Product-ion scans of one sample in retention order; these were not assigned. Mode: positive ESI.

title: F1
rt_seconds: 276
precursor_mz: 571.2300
x: [571.2297,569.2883,323.1755,159.1125,201.1274,177.1227,426.0536,569.2355,479.2875,245.9307,117.0661,324.1896,526.5294,427.0941,478.1833,528.1724,425.1371,171.1172,268.0628,224.1193,150.9958,249.1109,295.1407,248.1765,347.6614,392.1379,233.1818,266.9711,326.9983,485.0412,502.1970,568.3313,201.0725,231.0448,365.1783,213.1684]
y: [100,48,24,14,10,9,8,8,8,8,7,7,7,7,7,6,6,6,6,5,5,5,5,5,5,5,5,5,5,5,5,5,4,4,4,4]

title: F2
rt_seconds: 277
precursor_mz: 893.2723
x: [443.1359,345.0589,444.1297,103.0330,145.0494,347.0704,332.0519,346.0767,228.0999,346.0453,620.5858,615.0436,513.1718,883.9072,165.0493,169.1372,349.0582,746.3249,325.1237,153.0142,313.0343,600.7897,146.0496,187.1095,819.4146,205.0729,329.0643,341.1501,457.2323,80.9427,174.0547,177.0541,415.1288,700.8034,798.4534,187.0584]
y: [100,44,19,15,12,11,10,10,10,10,10,10,9,9,9,9,9,9,8,8,8,8,8,8,8,8,8,8,8,7,7,7,7,7,7,7]

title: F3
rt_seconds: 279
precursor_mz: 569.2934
x: [569.2941,561.2341,85.0237,203.0517,145.0455,479.2543,300.0216,179.1068,352.2416,117.0682,126.0954,269.1935,297.0652,133.0081,279.1504,406.1809,553.0441,105.0692,275.1194,306.1833,323.1857,386.2662,130.9962,525.0071,314.0674,259.1071,275.0418,457.2106,551.2783,313.1688,319.2304,458.2351,561.1022,317.1318,434.9302,445.1470]
y: [100,8,8,8,8,8,7,7,6,6,6,6,6,6,6,5,5,5,5,5,5,5,5,5,4,4,4,4,4,4,4,4,4,4,4,4]

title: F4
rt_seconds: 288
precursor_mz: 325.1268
x: [325.1265,315.0472,246.9961,242.1110,301.0603,323.1443,167.0208,313.0830,255.0492,289.1785,206.9515,305.0201,299.0155,323.1841,288.0168]
y: [100,16,10,7,6,5,5,5,4,4,4,4,4,4,3]

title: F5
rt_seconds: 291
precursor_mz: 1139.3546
x: [395.1118,767.2330,396.1151,768.2370,365.0648,397.1176,769.2395,380.0869]
y: [100,24,20,10,6,3,3,2]

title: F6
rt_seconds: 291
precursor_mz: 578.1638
x: [578.1619,395.0912,371.0586,386.0828,379.0773,372.0677,349.2436,402.1111,570.6512,343.0825,384.8260,387.0854,193.1211,362.0606,528.2279,380.0649,204.0416,327.1125,447.2867,501.3318,494.9064,140.0063,145.1009,299.0118,356.0465,364.1443,373.0374,435.2650,494.5921,380.8780,500.6800,563.1397,426.0931,266.0337,320.0601,386.3556]
y: [100,30,30,29,17,13,11,11,10,10,9,8,8,8,8,8,7,7,7,7,7,6,6,6,6,6,6,6,6,6,6,6,6,6,6,6]

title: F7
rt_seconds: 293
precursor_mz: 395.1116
x: [395.1132,365.0595,209.9703,312.1059,224.1156,387.0818,254.0308,380.0810,302.0801,162.0263,308.1157,392.2408,158.9661,297.2490,327.9512,226.9868,392.3877,355.2146]
y: [100,19,6,6,6,6,5,5,5,4,4,4,4,4,4,3,3,3]

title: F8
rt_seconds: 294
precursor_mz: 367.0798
x: [367.0819,365.1029,357.1630,191.0172,276.9709,351.9966,177.0029,85.0212,273.1874,137.0954,335.0602,109.0946,321.2602,121.0980,253.9718,275.0594,277.2108,365.1532,201.1653,261.0244,286.1196,283.0858,349.2471,362.3201]
y: [100,38,15,9,7,7,7,6,5,5,5,5,5,4,4,4,4,4,4,4,4,4,4,3]

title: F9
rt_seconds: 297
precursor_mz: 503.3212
x: [503.3221,205.0973,411.1592,434.6971,291.9247,501.3064,153.1200,244.2631,386.0801,233.1718,416.0663,490.7872,313.1291,355.1490,356.8985,423.2198,344.0545,409.1286,501.3478,500.3872,358.9876,431.5121,160.0486,291.0336,339.1017,490.0728,437.1248,501.5197,267.0858,498.4124]
y: [100,6,4,4,4,4,3,3,3,3,3,3,2,2,2,2,2,2,2,2,2,2,2,2,2,2,2,1,1,1]

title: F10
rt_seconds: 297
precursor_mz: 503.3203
x: [503.3186,500.4051,291.2136,426.9323,374.9278,483.3540,422.9222,159.1110,417.8661,279.1498,490.8306,205.0723,385.0193,252.9656,310.1356,161.0011,215.1764,301.1601,315.1297,433.2206,250.1711,298.9650,323.9934,321.0165,427.1101,432.1268,309.2171,429.3074,137.0929,264.2058,468.1016,479.0575,501.3160,466.2867]
y: [100,4,3,3,3,3,3,3,3,2,2,2,2,2,2,2,2,2,2,2,2,2,2,2,2,2,1,1,1,1,1,1,1,1]

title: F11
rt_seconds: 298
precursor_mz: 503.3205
x: [503.3217,501.2827,215.1261,233.1801,395.0939,390.8718,97.0236,321.7028,381.2255,278.8326,387.3792,408.9634,458.0113,485.0720,347.0943,424.9055,427.1539,257.1614,263.8841,215.1057,447.0448,289.0007,501.3877,178.0782,327.0082,333.1530,469.2909,181.0762,469.2420,310.2280,500.2308,389.2288,381.9579,487.3289,175.1457,475.0092]
y: [100,6,5,5,4,4,4,4,4,3,3,3,3,3,3,3,3,3,3,3,3,2,2,2,2,2,2,2,2,2,2,2,2,2,2,2]

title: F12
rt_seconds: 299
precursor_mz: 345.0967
x: [284.0717,330.0768,343.1245,313.0844,313.0650,331.0820,239.0594,301.0869,148.0476,242.0545,249.9530,270.0470,285.0757,262.0411,298.1347,334.3366,225.0594,323.0665,155.0463,258.0353,300.0576,301.0675,329.0626,146.9997]
y: [100,57,43,31,29,27,17,17,16,16,16,16,16,15,15,14,14,14,12,12,11,10,10,9]

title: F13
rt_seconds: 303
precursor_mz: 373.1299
x: [373.1326,343.0768,339.0923,233.0330,303.1019,301.0670,269.1012,270.0693,345.0978,315.0904,321.0504,362.9488,207.1362,328.6551,357.0949,359.1198,365.6604,261.0938,284.0999,327.0836,288.1159,311.0579,183.0673,164.0789,297.0802,310.0787,343.0376,277.0021,340.0900,358.0998,288.9729,326.9739,359.0794,312.0988,344.0871,143.9994]
y: [100,31,15,10,10,9,9,9,8,8,8,8,8,8,8,8,8,7,7,7,7,7,7,6,6,6,6,6,6,6,6,6,5,5,5,4]

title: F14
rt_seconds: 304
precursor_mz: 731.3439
x: [731.3527,645.2772,713.3314,640.1876,421.0312,331.9697,363.2561,416.3688,563.2220,572.4009,131.0848,345.1157,250.9426,295.0910,317.0726,437.1402,536.9135,231.1584,352.2500,555.6647,729.3276,304.1115,313.1226,413.1919,498.3185,331.1674,564.9160,593.9982,647.2645,333.1770,391.1420,451.2423,552.2806,136.1179,656.9264,646.3033]
y: [100,49,29,20,17,16,16,15,15,15,14,13,12,12,12,12,12,12,12,12,12,11,11,11,11,11,11,10,10,10,10,10,10,9,9,9]

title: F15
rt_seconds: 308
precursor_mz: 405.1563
x: [405.1588,241.0722,403.1383,226.0458,191.0665,183.0285,242.0748,211.0224,155.0303,373.0883,317.0578,403.1818,286.1812,355.0761,227.0645,187.1153,243.0741,281.0828,304.8972,401.0001,357.0685,370.0907,244.0601,142.0730,167.0328,402.9157,263.1162,292.0209,350.2250,363.0397,387.1057,186.0106,253.0462,314.0521,153.0168,382.0649]
y: [100,85,47,17,17,13,11,10,6,6,5,5,5,5,5,4,4,4,4,4,4,4,4,3,3,3,3,3,3,3,3,3,3,3,3,3]

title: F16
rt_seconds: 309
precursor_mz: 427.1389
x: [427.1398,263.0562,233.0051,194.0145,406.1388,239.0911,425.1248,178.0299,354.0999,363.1744,406.8784,196.0597,235.0508,264.0587,395.0808,424.7617,107.0846,342.9124,311.1107,402.9503,249.0153,425.1519,264.0858,266.9347,413.1238,270.9763,311.9705]
y: [100,28,20,15,15,12,12,12,10,10,10,9,9,9,9,9,9,9,8,8,8,8,8,8,8,7,5]

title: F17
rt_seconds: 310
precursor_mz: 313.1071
x: [313.1099,298.0832,269.0787,291.0273,178.9424,270.0912,90.9732,123.0462,252.0679,158.9591,105.0292,207.0574,256.0662,268.0749,295.0069,125.0307,149.0106,251.2078,222.9470,179.1795,244.9395,196.0178,214.0397]
y: [100,55,20,17,14,12,11,11,11,10,10,10,8,8,8,8,8,8,6,6,6,5,5]

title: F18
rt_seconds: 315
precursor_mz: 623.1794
x: [623.1791,401.0730,409.0859,416.0930,402.0718,425.1194,410.0851,393.0783,593.1404,620.4279,616.1272,233.0432,313.0807,329.0536,392.0609,165.0511,342.1133,407.0840,363.2569,608.6627,616.1726,387.0747,300.0242,351.0624,234.0110,332.2607,365.0675,396.0483,399.0365,458.4333,370.7487,403.0750,576.0555,206.9569,277.2163,386.0551]
y: [100,98,36,27,17,12,11,11,11,10,10,9,9,8,8,8,7,7,7,7,7,7,7,7,6,6,6,6,6,6,6,6,6,6,6,6]

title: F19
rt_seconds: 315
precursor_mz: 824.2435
x: [425.1219,395.0745,426.1245,410.0972,623.1796,396.0750,623.6820,401.0708]
y: [100,19,16,8,4,3,3,2]

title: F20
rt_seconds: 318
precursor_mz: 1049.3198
x: [365.0997,707.2126,366.1043,335.0506,708.2123,709.2162,350.0757,367.1045,366.0690]
y: [100,25,18,9,9,5,5,4,2]

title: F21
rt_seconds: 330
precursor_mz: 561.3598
x: [561.3629,259.2126,559.3364,119.0615,485.5518,79.0505,444.1372,476.0186,283.1597,121.1077,135.1086,296.8848,342.0691,330.8782,541.3203,91.0560,161.1286,351.2502,454.8402,272.9266,535.0504,548.3232,200.9422,209.1501,467.0452,558.4190,306.9138,425.9729,519.2143,370.9859,482.1074,485.0587,536.1165,276.9796,470.2156,495.2987]
y: [100,8,6,6,4,4,4,4,4,4,4,3,3,3,3,3,3,3,3,3,3,3,2,2,2,2,2,2,2,2,2,2,2,2,2,2]

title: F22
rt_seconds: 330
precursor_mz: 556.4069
x: [556.4065,117.0827,291.2194,521.3644,430.4909,350.2661,159.0809,233.1816,131.9710,472.6552,527.5303,158.9238,207.0472,343.0882,519.3077,553.0186,229.0275,346.9489,388.1166,481.0597,517.7172,535.1414,115.0726,509.1190,215.0790,298.0863,420.0649,490.0566,504.0523,231.1601,187.1474,190.9147,366.9979,483.2040,234.1756,405.2825]
y: [100,18,17,15,13,12,11,11,10,10,10,9,9,9,9,9,9,9,9,8,8,8,8,8,8,7,7,7,7,7,7,6,6,6,6,6]

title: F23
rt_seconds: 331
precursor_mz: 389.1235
x: [389.1272,356.0925,359.0749,331.0832,313.0657,341.0699,311.9731,211.0609,374.1043,213.0837,178.0592,325.9120,109.0952,328.0977,341.0360,177.1101,372.1782,345.1070,357.3419,331.1587,265.1443,299.0658,344.0293,330.9245,301.0368,198.8443]
y: [100,21,19,19,16,8,8,8,7,7,6,6,6,6,6,5,5,5,5,5,4,4,4,3,3,3]

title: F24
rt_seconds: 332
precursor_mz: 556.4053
x: [556.3992,175.1297,289.1970,426.9305,115.0706,358.3443,472.3244,405.2805,233.1622,206.0544,444.6894,517.1969,543.5027,232.1703,272.0761,429.0230,494.1923,271.1947,491.8757,99.0393,323.1432,472.2567,302.9328,429.3034,340.9596,242.9662,517.9349,374.1363,450.9241,307.1577,357.8463,291.2258,499.9926,425.3046,540.3754,518.0659]
y: [100,89,31,31,29,28,27,26,23,21,21,21,21,20,20,20,20,18,18,18,18,18,17,17,16,15,15,14,14,13,13,12,12,11,11,11]

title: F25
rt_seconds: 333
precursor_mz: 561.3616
x: [561.3584,445.3069,315.8711,517.1956,190.1717,205.0732,288.9946,515.9667,207.0334,429.6899,346.1864,419.8400,479.7381,182.9715,296.8993,468.8901,499.0276,90.9719,478.9305,385.1720,250.9716,233.1917,485.2990,492.6945,541.3900,331.2315,367.1716,557.8955,559.3681,303.9507,336.0512,437.1591,498.2605,512.5121,527.3003,381.2136]
y: [100,5,4,3,3,3,3,3,3,3,3,3,3,3,3,3,3,3,3,3,2,2,2,2,2,2,2,2,2,2,2,2,2,2,2,2]

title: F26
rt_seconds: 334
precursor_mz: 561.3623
x: [561.3620,559.1353,532.5157,559.3538,398.8038,115.0384,469.8517,517.2112,265.1723,398.1675,498.5141,271.0552,342.9917,375.8971,548.0756,368.9840,471.8834,291.2693,323.1430,354.8507,449.0613,542.3751,558.4100,175.1318,240.9182,555.6464,327.9149,214.9564,291.0437,324.9334,532.0177,547.2640,136.9148,166.0887,274.3403,275.2050]
y: [100,6,5,5,4,4,4,4,4,4,4,4,4,4,4,3,3,3,3,3,3,3,3,3,3,3,3,3,3,3,3,3,3,3,3,3]

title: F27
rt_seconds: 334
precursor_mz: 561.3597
x: [561.3586,133.0825,481.1739,486.1407,356.1658,322.8205,509.1711,143.0945,408.8604,427.3039,442.1444,266.8715,375.0995,518.1866,559.1290,559.3627,460.6876,294.8202,344.8745,358.9888,559.4219,164.9214,480.6656,510.2027,193.9960,389.1131,265.1615,115.0711,173.0164,309.1759,436.9678,547.3600,406.9889,559.3224,183.0439,324.8831]
y: [100,8,7,7,6,6,6,6,6,6,6,5,5,5,5,5,5,5,5,5,5,4,4,4,4,4,4,4,4,4,4,4,4,4,3,3]

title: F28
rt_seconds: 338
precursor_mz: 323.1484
x: [323.1495,149.0166,183.0727,244.1394,157.0186,237.0797,305.1425,172.9522,194.1228,281.9005,303.2399,224.0365,304.2283,122.0940,202.9680,321.2415,320.3721]
y: [100,3,2,2,2,2,2,2,2,2,2,1,1,1,1,1,1]

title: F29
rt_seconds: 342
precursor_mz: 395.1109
x: [395.1133,365.0636,308.9743,366.0713,319.0313,359.1353,316.9124,149.0099,133.9641,375.2622,378.2519,349.1627,380.0993,289.9851,380.0633,185.0533,272.8810]
y: [100,30,8,8,7,7,7,5,5,5,5,5,5,4,4,3,3]

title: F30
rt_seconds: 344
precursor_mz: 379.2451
x: [379.2474,271.0591,377.2352,317.2130,279.8624,183.9426,222.8973,177.0016,319.1511,261.0621,272.9370,322.9569,145.0988,313.2029,203.9374,303.9161,377.1754,280.8994]
y: [100,12,11,10,9,8,8,8,7,7,7,7,7,6,6,6,6,4]

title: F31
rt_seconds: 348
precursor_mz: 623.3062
x: [323.1472,621.4174,324.1528,603.4055,325.1479,188.1013,474.8930,466.3058,575.5251,278.2209,275.0926,127.0319,373.0235,557.1156,131.0005,357.1684,578.1388,324.8352,620.4516,621.3361,387.1879,455.9815,603.2405,323.0933,513.4759]
y: [100,71,30,4,4,3,3,3,3,3,3,3,3,3,3,2,2,2,2,2,2,2,2,2,2]

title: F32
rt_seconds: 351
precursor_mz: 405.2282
x: [405.2284,403.1401,371.2327,367.1853,402.2325,235.9593,287.1034,300.9579,248.0938,306.1555,275.2024,293.9632,388.1117,403.2393,229.0799,285.1114,317.8253,299.1077,233.0247,373.0874,250.9828,154.9294,321.9916,391.0696]
y: [100,20,11,10,10,10,10,9,9,9,8,8,8,7,7,7,7,6,6,6,6,5,4,4]

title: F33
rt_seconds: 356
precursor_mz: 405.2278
x: [405.2234,375.0742,357.0659,347.0798,294.9294,289.0185,332.0536,138.0569,315.1749,328.0529,177.1212,276.9383,320.9962,333.0548,117.0893,376.0862,164.9654,257.0730,321.1364,327.0893,359.8676,389.0864,104.0223,298.0955,112.9892,273.0507,335.9102,364.9599,374.0907,226.0493,273.0799,289.1079,308.1330,345.0557,358.0670,359.1179]
y: [100,53,37,20,12,11,11,11,11,11,11,11,10,10,9,9,9,9,9,8,8,8,7,7,7,7,7,7,7,6,6,6,6,6,6,6]

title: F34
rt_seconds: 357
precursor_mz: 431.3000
x: [431.2975,333.3618,390.1389,282.9019,259.9644,324.9436,89.0567,273.1005,138.9817,335.1071,407.0850,156.0891,369.0235,135.1074,397.1981,350.9409,369.9455,290.8770,397.0184,308.1919,332.0607,405.1339,272.9438,343.0724,311.0808,330.0633,355.3845]
y: [100,15,12,12,11,11,11,10,10,10,10,9,9,9,9,8,8,8,8,7,7,7,6,6,6,6,5]

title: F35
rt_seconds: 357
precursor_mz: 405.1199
x: [405.1210,375.0748,357.0622,347.0731,332.0455,348.0795,376.0800,359.0690,317.0309,372.0911,390.0899,333.0506,345.0212,245.1428,251.0665,375.1145,324.0504,263.0892,331.0290,138.0676,165.1262,314.0400,192.0914,305.0373,159.1270,368.1609,133.0858,332.0129,181.0357,326.1742,283.9641,351.0808,373.0802,393.2051,357.6668,247.1220]
y: [100,12,10,7,7,5,4,4,4,4,3,3,3,2,2,2,2,2,2,2,2,2,2,2,2,2,2,2,2,2,2,2,2,2,2,1]

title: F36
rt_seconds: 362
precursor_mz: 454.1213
x: [411.1072,359.0717,412.0941,387.0508,389.1197,445.7209,373.0830,407.8311,447.1249,452.0536,406.0740,366.1944,395.0646,417.9152,379.9082,381.0237,444.0305,412.0224,271.0602,360.0900,373.4214,403.0898,394.9074,417.1131,342.8223,131.0001,374.0877,388.0549,416.9192,89.0547,250.9748,452.1196,344.3112,451.9678]
y: [100,32,20,18,18,16,14,14,13,13,12,11,11,11,10,10,10,10,10,10,10,10,9,9,9,8,8,8,8,8,8,8,6,5]

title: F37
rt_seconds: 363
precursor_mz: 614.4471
x: [117.0858,614.4555,465.1143,99.0726,291.1893,387.2322,405.9590,349.2595,501.0295,509.6945,189.0949,474.1921,240.9652,481.6897,607.3558,233.1638,507.0450,595.2904,227.0074,338.0753,483.1347,288.9041,505.9921,167.0206,466.0016,351.0971,433.0987,544.1276,375.0497,224.9418,330.8472,418.8359,573.1484,590.9922,515.9478,542.9730]
y: [100,89,51,45,38,38,34,33,33,33,32,32,30,30,29,28,28,28,27,27,27,26,26,24,24,23,23,23,22,21,21,21,21,21,20,20]

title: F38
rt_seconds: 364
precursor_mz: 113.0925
x: [113.0915,93.0117,90.9453,95.0816,108.9572]
y: [100,11,10,9,6]

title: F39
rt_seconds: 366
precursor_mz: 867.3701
x: [453.1660,454.1705,455.1661,453.1030,456.1761,249.0525,457.1713,449.2950,135.1129,526.2637,302.9539,437.1888,544.3356,701.3667,706.4388,517.3137,606.1016]
y: [100,34,14,5,5,3,3,3,2,2,2,2,2,2,2,2,2]

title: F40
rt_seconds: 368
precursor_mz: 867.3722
x: [453.1660,455.1727,454.1807,343.2373,437.1944,461.2877,207.0370,338.9692,468.7957,797.4481,453.0473,671.1205,745.3317,448.7704,475.0316,676.0627,298.0120,454.1043,457.1994,469.1773,519.2065,638.7250,726.7202,458.1789,473.9842,601.6607,691.0938,699.8555,865.4855,427.9633,485.1180,540.7402,663.1702,663.8910,694.8089,726.9675]
y: [100,19,15,7,6,6,5,4,4,4,4,4,4,4,4,4,4,4,4,4,4,4,4,3,3,3,3,3,3,3,3,3,3,3,3,3]

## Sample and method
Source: Citrus sinensis
Acquired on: maXis 4G
Study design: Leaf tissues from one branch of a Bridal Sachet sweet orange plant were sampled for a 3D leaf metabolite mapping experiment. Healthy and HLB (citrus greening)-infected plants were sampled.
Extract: ethanol (100%)
Material: leaf
Study: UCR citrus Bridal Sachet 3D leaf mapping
